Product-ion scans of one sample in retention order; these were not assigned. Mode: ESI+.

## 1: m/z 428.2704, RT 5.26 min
|mz|intensity|
|---|---|
|245.1523|4|
|355.2614|100|
|356.2640|29|
|373.2713|10|

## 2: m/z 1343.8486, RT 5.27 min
|mz|intensity|
|---|---|
|839.5591|100|
|840.5621|50|
|841.5676|14|

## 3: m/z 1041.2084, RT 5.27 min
|mz|intensity|
|---|---|
|355.2646|6|
|373.2746|16|
|632.4081|100|
|632.9102|73|
|633.2573|6|
|633.4138|22|
|633.9071|9|
|799.5704|7|
|817.5814|50|
|818.5833|24|
|819.5844|8|
|836.5532|35|
|837.0522|37|
|837.5530|20|
|838.0522|6|
|855.5225|40|
|856.5288|23|
|857.5273|9|

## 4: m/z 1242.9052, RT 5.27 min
|mz|intensity|
|---|---|
|373.2736|9|
|426.3184|35|
|427.3232|10|
|431.2745|35|
|432.2816|6|
|632.4077|6|
|817.5772|47|
|818.5824|24|
|819.5820|9|
|834.6048|20|
|835.6052|11|
|839.5604|100|
|840.5635|37|
|855.5242|5|

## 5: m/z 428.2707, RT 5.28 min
|mz|intensity|
|---|---|
|355.2633|100|
|356.2666|23|
|373.2742|11|

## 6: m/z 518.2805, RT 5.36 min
|mz|intensity|
|---|---|
|73.0287|9|
|89.0583|7|
|133.0866|7|
|395.2268|28|
|396.2222|4|
|413.2357|52|
|414.2384|17|
|431.2454|96|
|432.2480|27|
|433.2467|5|
|449.2567|78|
|450.2639|22|
|451.2564|6|
|467.2684|100|
|468.2732|28|
|469.2724|6|

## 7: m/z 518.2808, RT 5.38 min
|mz|intensity|
|---|---|
|89.0593|5|
|133.0849|4|
|395.2250|27|
|396.2251|5|
|413.2352|55|
|414.2375|16|
|431.2473|91|
|432.2494|18|
|433.2585|4|
|449.2588|69|
|450.2603|18|
|467.2676|100|
|468.2710|34|
|469.2694|7|

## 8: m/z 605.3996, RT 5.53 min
|mz|intensity|
|---|---|
|89.0596|39|
|102.0675|38|
|117.0905|14|
|124.0803|46|
|133.0852|100|
|144.0775|30|
|146.0946|16|
|155.0983|14|
|166.0880|28|
|177.1118|59|
|188.1033|25|
|221.1370|17|
|232.1292|21|
|235.7920|14|
|355.2662|34|
|356.2689|14|
|391.2837|68|
|392.2863|19|

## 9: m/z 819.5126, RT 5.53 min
|mz|intensity|
|---|---|
|133.0836|8|
|144.0769|4|
|146.0935|5|
|155.0698|10|
|219.1290|4|
|355.2681|4|
|391.2899|5|
|425.2159|4|
|429.2378|10|
|431.2762|26|
|432.2769|9|
|447.2393|17|
|448.2492|7|
|465.2520|34|
|466.2563|8|
|624.3599|4|
|727.3988|4|
|819.5073|100|

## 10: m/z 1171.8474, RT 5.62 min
|mz|intensity|
|---|---|
|355.2633|7|
|357.2787|4|
|373.2738|23|
|374.2761|6|
|391.2841|100|
|392.2878|25|
|781.5592|19|
|782.5646|10|

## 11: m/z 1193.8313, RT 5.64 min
|mz|intensity|
|---|---|
|413.2643|100|
|414.2680|26|
|415.2769|5|
|614.3948|6|
|614.8989|5|
|800.5320|4|
|801.0331|6|
|803.5391|38|
|804.5428|18|
|805.5475|6|

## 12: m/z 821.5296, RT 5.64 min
|mz|intensity|
|---|---|
|355.2623|4|
|373.2720|5|
|429.2305|26|
|430.2351|8|
|431.2377|5|
|431.2751|7|
|447.2408|100|
|448.2437|25|
|449.2536|7|
|465.2515|35|
|466.2541|10|
|467.2649|9|
|624.8643|4|
|805.5326|6|
|819.5095|8|
|821.5209|53|

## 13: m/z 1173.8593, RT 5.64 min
|mz|intensity|
|---|---|
|155.0709|12|
|355.2600|7|
|357.2768|11|
|373.2710|21|
|374.2774|5|
|391.2831|100|
|392.2845|21|
|781.5597|16|
|782.5646|11|

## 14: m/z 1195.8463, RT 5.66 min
|mz|intensity|
|---|---|
|141.0536|9|
|155.0695|33|
|156.0706|9|
|173.0800|17|
|191.0913|17|
|205.1056|10|
|249.1324|18|
|299.1128|8|
|345.1515|9|
|367.1600|7|
|381.1774|9|
|413.2664|100|
|414.2701|33|
|415.2702|9|
|483.2466|6|
|801.3683|8|
|803.5355|24|
|804.5490|16|

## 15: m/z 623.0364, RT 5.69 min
|mz|intensity|
|---|---|
|89.0592|4|
|133.0870|10|
|289.9458|4|
|331.9570|7|
|351.9598|6|
|393.9695|16|
|413.9763|8|
|415.9721|8|
|455.9875|18|
|475.9922|15|
|477.9911|31|
|540.0065|82|
|541.0096|9|
|558.0154|27|
|602.0253|4|
|623.0302|100|

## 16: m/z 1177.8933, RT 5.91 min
|mz|intensity|
|---|---|
|357.2790|100|
|358.2822|25|
|375.2894|38|
|376.2927|10|
|393.2997|10|
|749.5711|5|
|785.5921|27|
|786.5952|14|
|787.6001|4|

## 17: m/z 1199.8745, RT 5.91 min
|mz|intensity|
|---|---|
|357.2795|10|
|415.2820|100|
|416.2853|26|
|433.2924|20|
|434.2959|5|
|611.4282|9|
|611.9287|7|
|807.5743|29|
|808.5775|15|
|809.5808|5|

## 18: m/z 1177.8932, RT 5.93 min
|mz|intensity|
|---|---|
|357.2793|100|
|358.2827|25|
|375.2893|36|
|376.2931|8|
|393.2997|8|
|749.5710|4|
|785.5926|21|
|786.5956|11|

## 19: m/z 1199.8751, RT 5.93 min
|mz|intensity|
|---|---|
|357.2794|10|
|415.2820|100|
|416.2858|26|
|417.2879|4|
|433.2919|20|
|434.2956|5|
|611.4271|9|
|611.9291|7|
|807.5742|37|
|808.5774|21|
|809.5819|5|

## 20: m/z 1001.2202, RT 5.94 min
|mz|intensity|
|---|---|
|357.2794|100|
|358.2837|24|
|415.2821|38|
|590.4099|13|
|599.4148|15|
|611.4280|74|
|611.9283|53|
|612.4301|18|
|777.5482|14|
|786.5573|19|
|787.0553|23|
|795.5590|25|
|796.0654|23|
|796.5644|16|
|804.5660|44|
|805.0679|42|
|805.5434|29|
|806.5307|15|

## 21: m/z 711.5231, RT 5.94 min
|mz|intensity|
|---|---|
|319.2271|19|
|320.2303|5|
|357.2787|100|
|358.2823|27|
|359.2847|4|

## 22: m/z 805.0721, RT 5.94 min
|mz|intensity|
|---|---|
|357.2790|45|
|358.2822|11|
|415.2818|100|
|416.2845|20|
|433.2917|20|
|434.2947|5|
|787.5167|4|

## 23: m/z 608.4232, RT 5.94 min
|mz|intensity|
|---|---|
|357.2794|100|
|358.2827|25|
|415.2821|7|
|431.2484|11|
|449.2574|29|
|450.2614|11|
|467.2675|7|

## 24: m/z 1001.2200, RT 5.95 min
|mz|intensity|
|---|---|
|357.2795|100|
|358.2818|24|
|415.2812|26|
|590.4083|13|
|599.4179|9|
|611.4294|42|
|611.9291|30|
|612.4285|13|
|777.5510|11|
|778.0466|11|
|787.0572|12|
|795.5577|15|
|796.0594|16|
|796.5613|11|
|804.5639|21|
|805.0676|12|
|805.5323|22|
|806.5321|13|

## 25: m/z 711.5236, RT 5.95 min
|mz|intensity|
|---|---|
|319.2287|19|
|320.2314|4|
|339.2670|6|
|357.2787|100|
|358.2820|26|
|359.2869|4|

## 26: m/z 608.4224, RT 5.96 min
|mz|intensity|
|---|---|
|133.0842|4|
|357.2786|100|
|358.2830|22|
|415.2805|5|
|431.2424|10|
|449.2567|33|
|450.2605|10|
|467.2679|6|

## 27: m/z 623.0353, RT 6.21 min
|mz|intensity|
|---|---|
|89.0598|5|
|133.0867|5|
|331.9546|8|
|351.9643|4|
|393.9718|21|
|413.9749|9|
|415.9728|16|
|455.9869|20|
|475.9938|16|
|477.9887|35|
|540.0078|96|
|541.0083|10|
|558.0169|26|
|623.0327|100|

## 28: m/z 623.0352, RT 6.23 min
|mz|intensity|
|---|---|
|89.0595|4|
|311.9505|4|
|331.9548|8|
|351.9600|8|
|353.9619|4|
|393.9711|17|
|413.9785|8|
|415.9718|14|
|455.9881|14|
|457.9802|7|
|475.9927|24|
|477.9914|33|
|478.9890|5|
|540.0059|90|
|541.0088|14|
|558.0165|28|
|559.0135|5|
|623.0307|100|

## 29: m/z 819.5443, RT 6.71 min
|mz|intensity|
|---|---|
|342.8379|3|
|355.2636|4|
|815.4832|4|
|816.4761|5|
|817.5369|7|
|819.5346|100|

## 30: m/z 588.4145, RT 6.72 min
|mz|intensity|
|---|---|
|102.0689|8|
|124.0781|12|
|164.9228|7|
|174.0687|6|
|175.0958|6|
|180.1038|19|
|301.1159|5|
|301.1549|100|
|302.1566|23|
|303.1686|18|
|362.0991|5|
|410.9616|5|
|458.2207|6|
|466.2414|14|
|558.0151|7|
|560.3264|5|

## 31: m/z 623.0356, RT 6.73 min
|mz|intensity|
|---|---|
|125.9899|5|
|289.9438|4|
|290.9284|4|
|331.9553|7|
|333.9499|3|
|351.9619|5|
|373.9666|4|
|393.9725|12|
|413.9767|6|
|415.9712|9|
|455.9868|13|
|457.9839|6|
|475.9966|13|
|477.9908|29|
|540.0074|73|
|541.0065|10|
|558.0175|28|
|623.0323|100|

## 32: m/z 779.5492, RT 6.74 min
|mz|intensity|
|---|---|
|144.0743|8|
|221.1179|6|
|335.2397|28|
|337.2489|13|
|353.2492|84|
|354.2506|11|
|355.2651|76|
|356.2678|17|
|371.2582|77|
|372.2668|10|
|373.2704|10|
|389.2634|6|
|725.5096|27|
|726.5170|16|
|743.5261|100|
|744.5295|63|
|745.5295|27|
|761.5308|10|

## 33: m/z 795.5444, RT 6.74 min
|mz|intensity|
|---|---|
|245.1984|4|
|271.1691|10|
|335.2345|22|
|336.2349|6|
|353.2467|100|
|354.2497|38|
|355.2643|12|
|371.2569|61|
|372.2591|28|
|373.2603|5|
|385.3378|5|
|389.2689|33|
|390.2766|5|
|741.5117|15|
|742.5086|14|
|759.5256|15|
|760.5285|14|
|777.5333|10|

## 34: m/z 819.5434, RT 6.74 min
|mz|intensity|
|---|---|
|200.9516|6|
|355.2486|4|
|491.9846|4|
|817.5206|67|
|819.5355|100|

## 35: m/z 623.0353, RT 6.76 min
|mz|intensity|
|---|---|
|289.9430|6|
|331.9550|9|
|351.9623|5|
|393.9703|14|
|413.9762|11|
|415.9741|11|
|455.9869|11|
|457.9844|4|
|475.9942|17|
|477.9902|38|
|478.9989|4|
|540.0048|87|
|541.0079|14|
|558.0151|28|
|623.0320|100|

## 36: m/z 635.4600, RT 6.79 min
|mz|intensity|
|---|---|
|261.1014|4|
|337.2046|65|
|338.2092|8|
|355.2151|100|
|356.2187|19|
|373.2262|9|

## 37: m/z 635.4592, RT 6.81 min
|mz|intensity|
|---|---|
|89.0606|5|
|177.1089|5|
|209.1098|5|
|261.1047|5|
|319.1901|5|
|337.2070|52|
|338.2104|10|
|355.2161|100|
|356.2231|13|
|373.2228|12|
|635.4539|7|

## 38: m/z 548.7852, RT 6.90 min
|mz|intensity|
|---|---|
|133.0878|3|
|147.1176|3|
|168.1063|3|
|210.1134|3|
|458.9827|3|
|478.2440|3|
|533.3885|3|
|534.3068|3|
|534.7899|3|
|535.2838|3|
|548.7816|100|

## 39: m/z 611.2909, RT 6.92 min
|mz|intensity|
|---|---|
|137.0629|8|
|146.0950|6|
|161.1332|5|
|177.1133|8|
|202.0847|10|
|311.1392|8|
|313.1513|7|
|325.1487|5|
|507.2410|5|
|549.2788|5|
|551.2725|9|
|552.2726|10|
|567.2512|8|
|568.2767|7|
|569.2595|5|
|593.2753|6|
|609.2764|6|
|611.2877|100|

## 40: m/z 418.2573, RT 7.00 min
|mz|intensity|
|---|---|
|335.2382|11|
|336.2374|4|
|337.2512|5|
|353.2474|28|
|354.2485|5|
|355.2626|100|
|356.2682|24|
|371.2592|13|
|393.2161|5|
|400.2436|23|
|400.7469|15|
|409.2048|14|
|409.2529|19|
|409.7560|8|
|411.2279|8|
|418.2529|7|

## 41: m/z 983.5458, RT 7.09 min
|mz|intensity|
|---|---|
|939.0104|5|
|983.5386|100|

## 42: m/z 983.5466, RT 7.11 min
|mz|intensity|
|---|---|
|226.9511|2|
|830.9720|2|
|856.9114|2|
|983.5416|100|

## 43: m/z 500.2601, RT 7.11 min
|mz|intensity|
|---|---|
|197.0840|3|
|380.1948|3|
|412.1978|2|
|412.7223|3|
|437.2170|2|
|486.7572|3|
|498.3174|6|
|500.2572|100|

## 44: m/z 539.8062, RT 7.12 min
|mz|intensity|
|---|---|
|191.1068|3|
|366.2990|3|
|539.8038|100|

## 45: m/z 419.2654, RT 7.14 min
|mz|intensity|
|---|---|
|123.0484|10|
|143.0856|7|
|195.1389|7|
|214.1668|6|
|303.1205|7|
|337.2581|7|
|339.2201|40|
|340.2240|9|
|355.2640|100|
|356.2678|29|
|357.2311|39|
|358.2339|12|
|373.2737|11|
|375.2412|14|
|376.2479|10|
|394.2158|10|
|411.2274|20|
|419.2651|14|

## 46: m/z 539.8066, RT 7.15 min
|mz|intensity|
|---|---|
|345.2361|3|
|358.2275|3|
|375.2423|2|
|407.2062|3|
|459.1797|2|
|525.8044|3|
|526.2994|3|
|539.8040|100|

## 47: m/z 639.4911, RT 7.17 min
|mz|intensity|
|---|---|
|321.2103|10|
|339.2209|68|
|340.2235|12|
|357.2318|100|
|358.2337|19|
|375.2418|46|
|376.2464|9|
|639.4885|18|

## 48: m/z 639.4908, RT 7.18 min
|mz|intensity|
|---|---|
|321.2117|14|
|339.2211|76|
|340.2249|13|
|357.2317|100|
|358.2344|18|
|375.2424|50|
|376.2420|9|
|639.4899|26|

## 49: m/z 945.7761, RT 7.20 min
|mz|intensity|
|---|---|
|323.2556|9|
|345.2378|100|
|346.2404|22|
|357.2339|4|
|639.4889|7|
|640.4901|24|
|641.4907|27|
|642.4897|8|
|643.4802|12|
|644.4883|4|
|645.4957|9|
|646.5079|4|

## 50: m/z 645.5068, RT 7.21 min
|mz|intensity|
|---|---|
|89.0596|4|
|133.0850|4|
|343.2183|8|
|345.2381|100|
|346.2397|27|
|346.2710|39|
|347.2676|7|
|361.2220|8|

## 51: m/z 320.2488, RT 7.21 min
|mz|intensity|
|---|---|
|81.0693|46|
|93.0700|34|
|95.0875|76|
|109.1009|100|
|111.1148|29|
|209.1686|31|
|303.1866|29|

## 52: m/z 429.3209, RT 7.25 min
|mz|intensity|
|---|---|
|119.0797|6|
|131.0871|5|
|339.2148|7|
|340.2286|8|
|357.2226|7|
|358.2354|12|
|429.3187|100|

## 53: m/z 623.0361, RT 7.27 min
|mz|intensity|
|---|---|
|331.9522|6|
|351.9599|6|
|353.9537|6|
|393.9728|12|
|413.9752|9|
|415.9700|9|
|455.9887|17|
|457.9907|4|
|475.9948|18|
|477.9915|33|
|540.0063|87|
|541.0096|9|
|558.0165|25|
|559.0242|5|
|623.0319|100|

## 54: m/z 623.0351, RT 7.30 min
|mz|intensity|
|---|---|
|331.9572|7|
|373.9648|4|
|393.9689|16|
|395.9673|5|
|413.9781|10|
|415.9729|9|
|455.9858|13|
|457.9838|4|
|475.9918|20|
|477.9870|25|
|540.0067|82|
|541.0092|8|
|558.0189|19|
|561.3443|9|
|623.0322|100|

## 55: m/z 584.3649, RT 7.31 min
|mz|intensity|
|---|---|
|543.3384|23|
|544.3396|7|
|558.0176|6|
|561.3474|100|
|562.3519|40|
|563.3514|10|
|579.3561|42|
|580.3604|9|

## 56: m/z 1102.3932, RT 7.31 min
|mz|intensity|
|---|---|
|481.3672|15|
|643.0446|4|
|644.0110|100|
|645.0084|11|

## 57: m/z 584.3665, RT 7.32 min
|mz|intensity|
|---|---|
|543.3345|12|
|544.3369|6|
|561.3464|100|
|562.3488|24|
|563.3544|13|
|579.3579|32|
|580.3547|13|

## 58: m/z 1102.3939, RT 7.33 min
|mz|intensity|
|---|---|
|481.3658|27|
|482.3663|10|
|644.0104|100|
|645.0024|13|

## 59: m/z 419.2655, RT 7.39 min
|mz|intensity|
|---|---|
|245.1541|5|
|355.2634|100|
|356.2660|27|
|411.2223|9|
|419.2623|7|

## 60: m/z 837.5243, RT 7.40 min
|mz|intensity|
|---|---|
|355.2615|5|
|357.2744|1|
|465.2241|1|
|465.2583|1|
|727.5270|1|
|837.5204|100|

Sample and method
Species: Homo sapiens
MS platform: maXis
Preparation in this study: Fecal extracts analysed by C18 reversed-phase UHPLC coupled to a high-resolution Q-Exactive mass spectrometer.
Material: feces
Clinical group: Crohn's disease
Dataset: IBD Severity Part 2 Human Samples
Tags: Human, IBD, Fecal, Serum
MassIVE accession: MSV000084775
